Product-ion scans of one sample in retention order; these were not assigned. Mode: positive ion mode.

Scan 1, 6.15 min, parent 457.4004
104.0990 (10), 112.0676 (4), 116.0634 (51), 117.0670 (4), 130.0791 (3), 158.0766 (24), 159.0800 (3), 175.1139 (3), 184.0699 (11), 380.3180 (18), 381.3207 (6), 398.3263 (40), 399.3268 (10), 457.3994 (100)

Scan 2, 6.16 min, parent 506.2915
104.0990 (8), 135.1097 (3), 146.9771 (22), 147.9986 (100), 149.9946 (4), 184.0696 (35), 196.0701 (6), 299.2570 (27), 300.2606 (5), 445.2324 (16), 488.2804 (73), 489.2835 (26), 490.2759 (7), 504.3050 (4)

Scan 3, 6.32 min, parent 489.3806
86.0887 (6), 104.0988 (22), 112.0805 (4), 115.0792 (4), 116.0642 (8), 124.9929 (6), 158.0874 (15), 175.1158 (16), 184.0698 (100), 311.2555 (5), 411.2025 (4), 430.3274 (4), 476.3105 (4), 489.3807 (51)

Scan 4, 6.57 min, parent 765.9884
86.0874 (4), 104.0996 (31), 105.1021 (2), 146.9747 (7), 184.0680 (2), 313.2715 (3), 314.2761 (2), 459.2490 (100), 460.2512 (23), 461.2543 (4), 496.3409 (2), 518.3220 (93), 519.3257 (27), 520.3284 (7)

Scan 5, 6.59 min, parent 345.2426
91.0454 (8), 93.0612 (8), 105.0628 (8), 107.0411 (6), 117.0637 (6), 131.0796 (9), 134.0925 (7), 135.0747 (6), 143.0798 (6), 145.0950 (6), 147.1085 (6), 157.0955 (6), 342.2402 (13), 343.2453 (100)

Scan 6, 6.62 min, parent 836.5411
86.0872 (1), 104.0992 (19), 105.1025 (1), 146.9760 (2), 313.2739 (2), 459.2485 (51), 460.2522 (12), 461.2549 (2), 518.3217 (100), 519.3250 (27), 520.2652 (2), 520.3276 (5)

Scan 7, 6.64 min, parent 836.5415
86.0875 (1), 104.0992 (23), 105.1021 (1), 146.9765 (2), 313.2726 (1), 459.2488 (55), 460.2517 (13), 461.2552 (2), 518.3223 (100), 519.3258 (27), 520.2646 (2), 520.3273 (4)

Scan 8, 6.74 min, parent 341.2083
91.0454 (60), 105.0619 (86), 117.0599 (100), 119.0781 (60), 120.0758 (52), 122.0906 (90), 129.0651 (84), 131.0763 (63), 132.0733 (72), 134.0900 (85), 149.0919 (51), 172.1096 (52), 185.1285 (66), 301.2134 (66)

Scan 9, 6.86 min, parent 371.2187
93.0645 (4), 118.0660 (4), 131.0791 (6), 146.0917 (4), 158.1017 (4), 159.1109 (4), 174.1223 (5), 187.1272 (4), 216.1655 (4), 368.2579 (29), 369.2598 (100), 371.2201 (33)

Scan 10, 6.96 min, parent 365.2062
91.0464 (11), 105.0620 (16), 117.0610 (11), 119.0786 (12), 131.0812 (13), 135.1097 (11), 146.0900 (10), 147.1050 (11), 174.1236 (11), 288.1944 (11), 347.1942 (15), 347.2580 (20), 363.1904 (28), 365.2062 (100)

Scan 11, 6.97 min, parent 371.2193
129.0631 (5), 131.0800 (8), 134.0901 (11), 145.0967 (8), 174.1267 (6), 175.1325 (5), 219.0976 (6), 368.2573 (30), 369.2608 (100), 371.2185 (34)

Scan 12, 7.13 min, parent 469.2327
107.0770 (6), 112.9925 (4), 121.0940 (5), 134.9756 (26), 136.0694 (12), 165.0535 (4), 176.9870 (5), 209.0168 (7), 335.2562 (24), 336.2604 (6), 375.2535 (11), 437.2042 (4), 451.2224 (7), 469.2328 (100)

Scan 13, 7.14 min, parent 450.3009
79.0454 (9), 81.0604 (12), 93.0607 (12), 95.0774 (12), 112.9927 (100), 121.0951 (14), 131.0792 (10), 133.0940 (11), 135.1112 (9), 149.1260 (10), 169.0225 (58), 187.0338 (11), 335.2550 (38), 336.2595 (13)

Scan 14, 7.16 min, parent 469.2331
93.0613 (6), 95.0773 (7), 112.9931 (9), 117.0629 (10), 134.9756 (38), 136.0698 (21), 165.0500 (14), 209.0145 (15), 335.2545 (23), 336.2660 (8), 357.2401 (8), 375.2535 (13), 451.2266 (10), 469.2319 (100)

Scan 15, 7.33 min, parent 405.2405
105.0611 (4), 112.9928 (26), 119.0784 (5), 120.0583 (6), 169.0215 (31), 170.0269 (5), 324.2521 (7), 403.2813 (100)

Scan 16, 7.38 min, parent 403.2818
112.9912 (4), 155.0043 (4), 169.0212 (7), 401.2631 (16), 403.2823 (100)

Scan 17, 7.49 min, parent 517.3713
104.0994 (8), 146.9763 (4), 155.0052 (2), 239.2333 (2), 313.2768 (2), 459.2471 (14), 460.2533 (3), 485.2057 (3), 500.3167 (2), 515.3247 (3), 517.3718 (100)

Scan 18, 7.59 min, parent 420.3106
90.9664 (2), 91.0447 (5), 95.0747 (4), 119.0420 (9), 123.0365 (14), 136.0699 (100), 137.0735 (7), 147.0383 (13), 155.0063 (3), 165.0499 (70), 166.0536 (13), 182.0770 (28), 183.0821 (2)

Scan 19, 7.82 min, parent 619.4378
267.2117 (5), 289.9413 (6), 331.9524 (5), 347.1956 (5), 353.9561 (6), 393.9730 (13), 413.9785 (6), 415.9721 (7), 455.9869 (12), 475.9942 (9), 477.9906 (20), 540.0066 (57), 558.0165 (19), 619.4399 (100)

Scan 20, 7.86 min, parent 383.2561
121.0825 (14), 122.0882 (22), 134.0891 (35), 137.0533 (12), 174.1256 (22), 383.2543 (100)

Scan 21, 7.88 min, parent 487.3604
118.0593 (1), 130.0587 (3), 133.0943 (1), 146.0540 (3), 159.0877 (3), 188.0671 (18), 205.0915 (2), 347.1990 (1), 485.1161 (3), 485.2906 (1), 487.3601 (100)

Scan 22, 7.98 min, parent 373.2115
123.0745 (5), 179.1391 (4), 321.2462 (5), 373.2111 (100)

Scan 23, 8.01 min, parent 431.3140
91.0455 (4), 118.0773 (5), 159.1127 (7), 313.2534 (5), 316.1234 (5), 373.2098 (30), 374.2140 (8), 429.2570 (7), 431.3129 (100)

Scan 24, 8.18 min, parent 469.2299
124.9301 (12), 140.0602 (2), 156.9594 (50), 191.0066 (2), 212.9874 (9), 301.2128 (3), 437.2034 (68), 438.2092 (16), 466.3312 (5), 467.3113 (5), 469.2303 (100)

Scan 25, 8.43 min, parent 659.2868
109.0927 (4), 349.2140 (5), 351.2258 (11), 352.2282 (3), 375.2261 (3), 453.2326 (3), 657.4114 (3), 659.2874 (100)

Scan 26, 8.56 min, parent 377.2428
377.2427 (100)

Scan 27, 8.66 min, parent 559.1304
95.0779 (3), 123.1091 (6), 357.0686 (4), 377.2369 (4), 486.4249 (10), 559.1306 (100)

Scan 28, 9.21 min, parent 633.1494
184.8834 (5), 294.8647 (2), 321.2471 (4), 360.0304 (2), 633.1490 (100)

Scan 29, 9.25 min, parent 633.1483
145.0439 (3), 184.8847 (4), 495.2522 (4), 496.2450 (2), 631.4669 (5), 633.1506 (100)

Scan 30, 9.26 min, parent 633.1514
145.0435 (3), 184.8844 (6), 284.8178 (5), 321.2419 (3), 355.0691 (3), 357.0672 (2), 631.4622 (5), 633.1503 (100)

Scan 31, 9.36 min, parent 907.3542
515.1983 (1), 907.3499 (100)

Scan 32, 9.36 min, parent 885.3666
91.0461 (7), 119.0785 (53), 120.0820 (6), 455.1050 (6), 495.1315 (6), 649.2107 (20), 650.2197 (9), 689.2441 (26), 690.2468 (13), 767.2917 (51), 768.2916 (27), 807.3203 (34), 808.3268 (20), 885.3687 (100)

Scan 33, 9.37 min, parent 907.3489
284.8136 (1), 907.3511 (100)

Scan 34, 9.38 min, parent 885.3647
119.0792 (67), 284.8132 (14), 377.0567 (10), 384.7376 (9), 495.1368 (13), 649.2130 (31), 689.2398 (26), 690.2468 (14), 729.2767 (11), 767.2902 (51), 768.2905 (32), 807.3199 (40), 808.3236 (17), 885.3671 (100)

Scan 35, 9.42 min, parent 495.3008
104.1002 (3), 162.9008 (2), 184.0693 (10), 184.8871 (5), 185.0720 (3), 284.8135 (3), 493.2263 (3), 495.3000 (100)

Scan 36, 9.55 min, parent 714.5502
247.2393 (4), 252.2661 (15), 264.2668 (100), 265.2714 (18), 270.2415 (5), 282.2758 (8), 284.8123 (6), 504.4742 (9), 516.4772 (26), 517.4778 (9), 518.4836 (6), 534.4888 (13), 535.4948 (9), 696.5406 (5)

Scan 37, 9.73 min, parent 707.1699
357.0641 (2), 707.1681 (100)

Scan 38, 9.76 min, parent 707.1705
284.8127 (4), 707.1688 (100)

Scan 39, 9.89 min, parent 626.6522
184.8849 (5), 190.8979 (34), 191.8970 (5), 208.9088 (5), 288.9924 (5), 311.2928 (12), 541.0093 (19), 542.0101 (8), 559.0215 (5), 623.0321 (100), 624.0352 (76), 625.0282 (9)

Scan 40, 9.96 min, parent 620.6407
274.9308 (5), 284.8114 (4), 289.9428 (5), 331.9550 (11), 351.9583 (8), 393.9702 (19), 413.9779 (13), 415.9729 (14), 455.9905 (16), 475.9951 (22), 477.9893 (39), 540.0058 (100), 541.0059 (13), 558.0173 (29)

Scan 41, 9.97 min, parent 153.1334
96.0730 (11), 110.0258 (4), 111.0857 (10), 125.1017 (6), 153.1335 (100)

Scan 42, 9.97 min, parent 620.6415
284.8130 (5), 331.9529 (10), 351.9595 (6), 393.9693 (20), 395.9652 (5), 413.9807 (9), 415.9702 (13), 455.9883 (17), 457.9829 (6), 475.9948 (13), 477.9912 (36), 540.0070 (100), 541.0118 (8), 558.0174 (24)

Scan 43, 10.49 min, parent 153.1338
96.0719 (11), 97.0684 (3), 111.0847 (5), 124.0915 (3), 125.1002 (10), 153.1333 (100)

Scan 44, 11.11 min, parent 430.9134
90.9674 (90), 158.9595 (100), 162.0476 (7), 165.0865 (7), 184.8859 (14), 226.9495 (45), 361.1092 (11), 429.3142 (11)

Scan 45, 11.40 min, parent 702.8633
90.9672 (8), 158.9581 (27), 200.9511 (3), 226.9489 (100), 227.9536 (4), 228.9539 (2), 294.9359 (5), 336.9300 (2), 361.1075 (2), 362.9292 (15), 365.0226 (2), 430.9125 (6), 497.2600 (3)

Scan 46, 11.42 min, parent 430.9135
90.9678 (90), 158.9589 (100), 161.0141 (6), 162.0459 (3), 184.8851 (6), 226.9493 (48), 361.1107 (4), 429.3216 (4)

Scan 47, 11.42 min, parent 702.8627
90.9677 (7), 158.9597 (24), 200.9501 (5), 216.9241 (2), 226.9487 (100), 227.9518 (3), 228.9524 (2), 294.9411 (5), 362.9267 (13), 430.9117 (5), 497.2570 (4), 700.6142 (1)

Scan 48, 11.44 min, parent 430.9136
90.9677 (89), 123.0349 (2), 158.9593 (100), 184.8841 (3), 226.9484 (36), 361.1180 (2), 429.3180 (2)

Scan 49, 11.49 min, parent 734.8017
90.9676 (4), 158.9593 (23), 200.9481 (3), 216.9212 (1), 226.9495 (100), 227.9549 (2), 294.9388 (6), 362.9265 (14), 430.9149 (5), 665.5059 (1), 673.4956 (3), 691.5031 (2)

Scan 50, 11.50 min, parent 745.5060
83.0510 (100), 90.9687 (5), 158.9593 (10), 200.9480 (48), 226.9474 (35), 336.9285 (24), 404.9190 (7)

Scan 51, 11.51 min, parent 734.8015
90.9676 (6), 158.9597 (22), 200.9492 (2), 216.9157 (2), 226.9490 (100), 227.9531 (3), 294.9381 (5), 324.8961 (2), 362.9244 (11), 430.9130 (5), 497.2616 (2), 607.3847 (2), 673.4990 (2), 691.5024 (2)

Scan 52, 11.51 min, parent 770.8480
90.9672 (4), 158.9599 (17), 200.9472 (3), 226.9491 (100), 227.9530 (4), 294.9385 (4), 362.9275 (22), 363.9314 (1), 430.9128 (11), 431.9148 (2), 497.2578 (2), 498.9010 (1)

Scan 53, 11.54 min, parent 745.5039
83.0508 (100), 84.0551 (5), 158.9589 (8), 200.9483 (41), 218.9144 (5), 226.9487 (34), 336.9283 (12), 362.9256 (4), 404.9152 (14), 421.2706 (8), 685.4398 (7), 686.4344 (5)

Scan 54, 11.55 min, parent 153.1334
96.0718 (11), 98.0746 (3), 111.0847 (6), 125.1022 (7), 153.1333 (100)

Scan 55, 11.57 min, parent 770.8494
90.9674 (8), 158.9594 (16), 200.9527 (4), 216.9198 (1), 226.9489 (100), 227.9516 (6), 228.9515 (2), 294.9384 (5), 336.9294 (2), 362.9250 (19), 363.9255 (1), 430.9128 (17), 497.2559 (3), 498.8945 (1)

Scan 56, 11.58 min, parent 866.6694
158.9605 (13), 191.0660 (2), 200.9544 (2), 218.9158 (4), 226.9489 (62), 227.9524 (3), 294.9378 (6), 352.8935 (2), 362.9254 (13), 420.8779 (2), 430.9146 (9), 498.8964 (3), 524.8242 (2), 866.6694 (100)

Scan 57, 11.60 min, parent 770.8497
90.9682 (4), 158.9585 (19), 159.9635 (1), 200.9486 (5), 226.9492 (100), 227.9547 (4), 228.9540 (2), 294.9382 (6), 336.9256 (1), 362.9267 (17), 404.9157 (1), 430.9130 (7), 497.2612 (1), 498.8985 (2)

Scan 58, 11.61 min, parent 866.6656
90.9680 (5), 158.9582 (9), 200.9491 (2), 218.9140 (2), 226.9483 (57), 294.9353 (6), 362.9248 (15), 430.9104 (12), 498.9018 (2), 866.6658 (100)

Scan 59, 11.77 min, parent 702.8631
90.9676 (6), 158.9598 (26), 226.9491 (100), 227.9536 (3), 228.9540 (2), 294.9391 (4), 362.9254 (14), 363.9259 (1), 430.9142 (6), 497.2631 (2)

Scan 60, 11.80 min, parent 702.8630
90.9679 (4), 158.9590 (24), 159.9624 (1), 226.9489 (100), 227.9530 (6), 228.9556 (2), 294.9395 (3), 362.9254 (15), 430.9130 (5), 431.9210 (1), 497.2640 (1)

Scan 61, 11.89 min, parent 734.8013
90.9681 (7), 158.9598 (24), 200.9507 (2), 226.9490 (100), 227.9519 (4), 228.9524 (2), 294.9373 (7), 352.9576 (1), 362.9260 (15), 430.9098 (8), 673.4886 (1), 691.5063 (2)

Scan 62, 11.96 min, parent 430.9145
90.9681 (84), 158.9593 (100), 159.9630 (3), 160.0300 (2), 162.0463 (2), 184.8865 (1), 226.9492 (40), 227.9470 (2), 361.1127 (5)

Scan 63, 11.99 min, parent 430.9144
90.9679 (100), 91.9724 (2), 158.9590 (89), 159.9613 (4), 162.0462 (2), 226.9496 (43), 228.9533 (1), 361.1083 (3)

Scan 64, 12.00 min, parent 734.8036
90.9684 (6), 158.9591 (24), 200.9489 (2), 226.9492 (100), 227.9532 (6), 228.9537 (2), 294.9359 (6), 362.9256 (16), 430.9168 (6), 498.9010 (2), 667.5295 (4), 668.5317 (2), 673.5030 (2), 691.5143 (3)

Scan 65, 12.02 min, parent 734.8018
90.9672 (7), 158.9593 (27), 200.9503 (1), 226.9489 (100), 227.9541 (2), 228.9550 (2), 294.9370 (5), 352.8964 (1), 362.9263 (12), 363.9270 (2), 430.9114 (3), 667.5214 (5), 668.5295 (2), 691.5057 (2)

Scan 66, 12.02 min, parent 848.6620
90.9679 (2), 158.9597 (4), 200.9495 (3), 226.9487 (15), 336.9246 (3), 362.9281 (3), 430.9172 (4), 848.6584 (100)

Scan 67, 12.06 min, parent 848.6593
90.9674 (1), 158.9579 (3), 200.9502 (3), 226.9486 (10), 294.9320 (1), 336.9254 (2), 352.8966 (1), 362.9253 (5), 430.9119 (2), 848.6557 (100)

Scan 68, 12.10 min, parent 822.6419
90.9680 (3), 158.9582 (9), 200.9513 (2), 226.9492 (29), 227.9529 (2), 264.2668 (9), 294.9326 (2), 352.8935 (1), 362.9228 (6), 430.9117 (5), 498.8945 (2), 566.8911 (2), 628.5993 (2), 822.6420 (100)

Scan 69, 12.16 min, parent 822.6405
158.9583 (8), 200.9489 (3), 216.9236 (2), 226.9491 (17), 227.9508 (1), 264.2690 (4), 282.2755 (2), 294.9366 (1), 362.9260 (6), 430.9162 (4), 498.8981 (1), 566.8908 (2), 628.5961 (1), 822.6414 (100)

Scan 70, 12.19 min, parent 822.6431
158.9591 (4), 216.9223 (1), 226.9473 (18), 227.9562 (1), 240.9641 (1), 264.2634 (2), 270.9749 (1), 336.9331 (1), 362.9230 (3), 430.9163 (3), 498.8990 (1), 566.8870 (1), 822.6414 (100)

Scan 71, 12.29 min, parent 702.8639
90.9677 (6), 158.9595 (29), 162.0450 (1), 200.9493 (3), 226.9490 (100), 227.9503 (3), 228.9554 (1), 294.9355 (7), 362.9250 (15), 363.9341 (1), 430.9115 (6), 498.9127 (1)

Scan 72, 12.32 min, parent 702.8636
90.9678 (7), 158.9592 (24), 200.9489 (3), 226.9486 (100), 227.9525 (2), 228.9567 (2), 294.9383 (4), 362.9259 (13), 430.9149 (7), 497.2635 (2)

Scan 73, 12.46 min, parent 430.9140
90.9680 (79), 91.9713 (1), 92.9704 (1), 158.9590 (100), 159.9630 (3), 226.9489 (47), 227.9536 (1)

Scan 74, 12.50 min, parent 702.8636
90.9668 (6), 158.9596 (29), 200.9490 (5), 216.9184 (3), 226.9490 (100), 227.9533 (5), 280.8927 (5), 282.8861 (2), 294.8671 (3), 294.9374 (10), 362.8530 (5), 362.9261 (22), 430.9147 (4), 432.8509 (3)

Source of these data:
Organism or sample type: Kyphosus vaigiensis
MS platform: maXis
Preparation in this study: Gut section extracts analysed by untargeted LC-MS/MS on a maXis qTOF instrument; extraction blanks included.
Material: gut (foregut or midgut)
Setting: farmed
Treatment: mixed Sargassum and Gracilaria diet
Study: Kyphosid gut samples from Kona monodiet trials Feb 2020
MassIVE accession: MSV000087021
